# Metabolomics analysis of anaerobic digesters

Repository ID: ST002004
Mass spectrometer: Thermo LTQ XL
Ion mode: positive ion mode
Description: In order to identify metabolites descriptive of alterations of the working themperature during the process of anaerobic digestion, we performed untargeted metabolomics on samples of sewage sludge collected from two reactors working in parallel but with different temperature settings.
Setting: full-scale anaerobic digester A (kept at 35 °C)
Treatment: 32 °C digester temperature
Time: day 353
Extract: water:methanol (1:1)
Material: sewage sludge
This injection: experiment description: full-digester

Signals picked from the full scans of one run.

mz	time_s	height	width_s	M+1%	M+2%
408.368	256	8.1e3	54	-	-
380.337	256	7.5e3	9	-	-
59.060	257	1.4e5	11	-	-
81.987	258	1.9e4	18	-	-
60.044	260	3.4e5	23	-	-
164.110	261	9.9e4	25	-	-
200.902	263	8.1e3	8	-	-
69.044	264	2.4e5	6	-	-
199.180	264	1.3e4	96	-	-
327.201	264	7.4e3	35	-	-
377.145	265	2.1e4	56	25	-
164.037	266	1.3e4	23	-	-
113.070	267	8.5e3	23	-	-
60.044	269	2.9e5	7	-	-
226.180	271	2.2e4	18	-	-
286.107	271	7.3e3	6	-	-
142.016	272	6.5e4	67	-	-
139.050	272	7.9e3	8	-	-
168.122	273	7.8e3	6	-	-
113.045	274	7.3e3	23	-	-
244.190	275	7.8e4	25	-	-
114.091	276	1.2e4	7	-	-
73.039	278	1.0e4	14	-	-
207.043	279	8.3e3	61	-	-
286.107	279	8.2e3	20	-	-
365.157	280	8.4e3	50	-	-
64.015	281	3.3e5	4	-	-
139.050	281	1.8e4	8	-	-
230.175	281	1.2e4	11	-	-
69.044	282	2.6e5	6	-	-
344.227	282	4.1e4	85	-	-
64.015	283	3.6e5	6	-	-
60.044	283	3.2e5	16	-	-
59.060	283	1.8e5	20	-	-
69.044	284	2.8e5	11	-	-
164.110	284	1.2e5	22	7	-
242.080	284	4.4e4	125	-	-
81.988	285	3.1e4	13	-	-
88.075	286	3.8e5	8	-	-
64.015	286	3.7e5	6	-	-
96.921	286	8.9e3	6	-	-
114.091	287	1.5e4	18	-	-
164.110	289	1.2e5	8	-	-
123.092	290	7.5e3	12	-	-
64.015	291	3.6e5	8	-	-
356.352	291	8.1e3	37	-	-
60.044	292	3.3e5	5	-	-
99.055	292	8.4e3	18	-	-
113.071	293	1.1e4	20	-	-
59.060	296	1.8e5	8	2	-
391.284	296	1.1e4	34	-	-
512.414	296	9.9e3	10	-	-
268.098	297	9.1e3	15	-	-
286.106	297	8.2e3	7	-	-
268.096	299	1.0e4	12	-	-
152.959	302	7.9e3	15	-	-
59.060	303	2.0e5	9	-	-
164.110	303	1.6e5	12	4	-
113.046	303	8.0e3	9	-	-
172.133	303	7.8e3	40	-	-
207.043	304	8.3e3	25	-	-
242.113	305	5.6e4	56	-	-
526.430	305	1.4e4	55	-	-
100.112	305	7.2e3	12	-	-
81.044	306	8.3e3	8	-	-
60.044	308	3.4e5	7	-	-
151.096	308	1.3e4	32	-	-
172.152	308	7.4e3	21	-	-
69.044	309	3.1e5	5	-	-
111.066	310	4.0e4	82	-	-
415.324	310	1.0e4	24	-	-
308.096	310	9.0e3	10	-	-
60.044	310	3.5e5	6	-	-
307.043	310	2.3e4	38	-	-
270.091	310	1.3e4	47	-	-
397.294	310	1.1e4	32	-	-
114.091	310	1.1e4	11	-	-
399.260	310	1.1e4	36	-	-
105.042	310	7.9e3	10	-	-
270.083	310	7.6e3	15	-	-
503.376	310	7.3e3	38	-	-
164.110	311	1.8e5	7	7	-
161.091	311	1.5e4	6	-	-
371.298	311	1.0e4	51	-	-
328.321	311	9.5e3	45	-	-
81.044	311	8.0e3	25	-	-
126.066	313	8.4e4	38	-	-
69.044	315	2.1e5	5	-	-
141.065	315	1.3e4	26	-	-
59.060	316	2.0e5	7	-	-
269.088	316	1.7e5	68	-	-
69.044	317	3.2e5	21	-	-
370.295	317	4.3e4	170	-	-
73.039	317	1.1e4	25	-	-
81.987	318	3.0e4	27	-	-
286.120	318	1.2e4	29	-	-
268.097	319	1.5e4	7	-	-
113.071	319	1.0e4	12	-	-
468.388	319	8.8e3	35	-	-
452.394	319	8.5e3	16	-	-
59.060	320	2.3e5	6	-	-
126.066	321	7.8e4	9	-	-
99.055	321	8.2e3	34	-	-
391.284	322	1.1e4	25	-	-
266.088	322	1.1e4	29	-	-
243.117	322	7.2e3	37	-	-
141.065	324	1.2e4	32	-	-
284.098	324	9.4e3	32	-	-
60.044	324	3.6e5	3	-	-
69.044	324	3.2e5	6	-	-
113.045	325	8.8e3	23	-	-
468.388	328	9.5e3	18	-	-
59.060	329	2.7e5	5	-	-
206.024	330	8.1e3	15	-	-
424.362	330	7.5e3	57	-	-
268.097	331	1.6e4	6	-	-
270.083	331	9.2e3	6	-	-
182.948	332	2.4e4	6	-	-
286.120	332	2.0e4	17	-	-
114.091	332	1.5e4	43	-	-
164.110	333	3.3e5	21	-	-
286.107	333	1.6e4	18	-	-
328.321	333	1.4e4	61	-	-
227.128	333	8.3e3	27	-	-
69.044	336	3.4e5	8	-	-
371.299	336	8.5e3	6	-	-
409.183	337	1.1e4	20	-	-
325.073	337	9.8e3	12	-	-
251.069	338	1.8e4	63	-	-
406.202	338	1.2e4	63	-	-
164.110	339	3.7e5	7	-	-
69.044	339	3.4e5	6	-	-
546.399	339	1.1e4	27	-	-
89.079	339	1.0e4	10	-	-
389.257	339	8.0e3	47	-	-
96.922	339	7.4e3	7	-	-
358.367	340	9.9e3	58	-	-
60.044	341	3.3e5	7	-	-
59.060	341	3.2e5	5	-	-
177.032	341	8.6e4	59	-	-
414.321	341	4.0e4	213	-	-
268.096	341	2.1e4	7	-	-
168.933	341	8.8e3	9	-	-
452.394	341	7.6e3	25	-	-
388.254	342	4.3e4	48	-	-
570.456	342	7.9e3	34	-	-
286.107	343	2.6e4	5	-	-
113.070	343	2.4e4	17	-	-
286.121	343	2.3e4	18	-	-
126.066	343	1.1e4	5	-	-
251.077	343	9.7e3	22	-	-
105.042	344	1.6e4	16	-	-
307.036	344	1.6e4	47	-	-
112.895	345	1.0e4	21	-	-
325.071	345	9.4e3	10	-	-
267.172	345	9.3e3	66	-	-
60.044	346	3.7e5	14	-	-
269.080	346	7.9e4	60	-	-
104.992	346	1.2e4	6	-	-
228.195	346	9.0e3	40	-	-
409.184	346	8.1e3	16	-	-
286.108	347	2.3e4	10	-	-
114.091	347	1.7e4	47	-	-
113.045	347	9.2e3	11	-	-
166.097	347	8.0e3	27	-	-
286.105	347	1.9e4	15	-	-
206.024	350	1.0e4	41	-	-
60.063	350	9.3e3	8	-	-
288.117	351	1.5e4	18	-	-
127.087	352	8.9e3	9	-	-
69.044	353	3.7e5	7	-	-
88.075	353	3.6e5	4	-	-
112.050	353	2.8e5	5	-	-
325.072	353	1.3e4	9	-	-
300.965	353	1.0e4	32	-	-
288.110	354	8.4e4	52	-	-
83.060	354	3.3e4	68	-	-
144.982	355	1.2e5	60	3	-
330.336	355	1.8e4	62	-	-
356.352	355	7.7e3	40	-	-
168.068	355	7.4e3	16	-	-
105.042	357	2.0e4	13	-	-
364.091	357	9.7e3	47	-	-
453.209	357	9.3e3	14	-	-
268.096	357	2.1e4	12	-	-
140.001	357	1.9e4	20	-	-
482.404	357	1.5e4	23	-	-
326.066	357	1.4e4	26	-	-
127.086	357	8.7e3	23	-	-
69.044	358	3.4e5	8	3	-
145.097	358	1.2e4	21	-	-
184.928	358	8.3e3	63	-	-
88.075	359	3.3e5	5	-	-
104.992	359	2.2e4	4	-	-
200.902	359	1.8e4	34	-	-
300.289	359	1.4e4	20	-	-
223.038	359	1.0e4	34	-	-
242.114	359	1.0e4	15	-	-
113.046	359	1.0e4	24	-	-
65.019	359	9.7e3	29	-	-
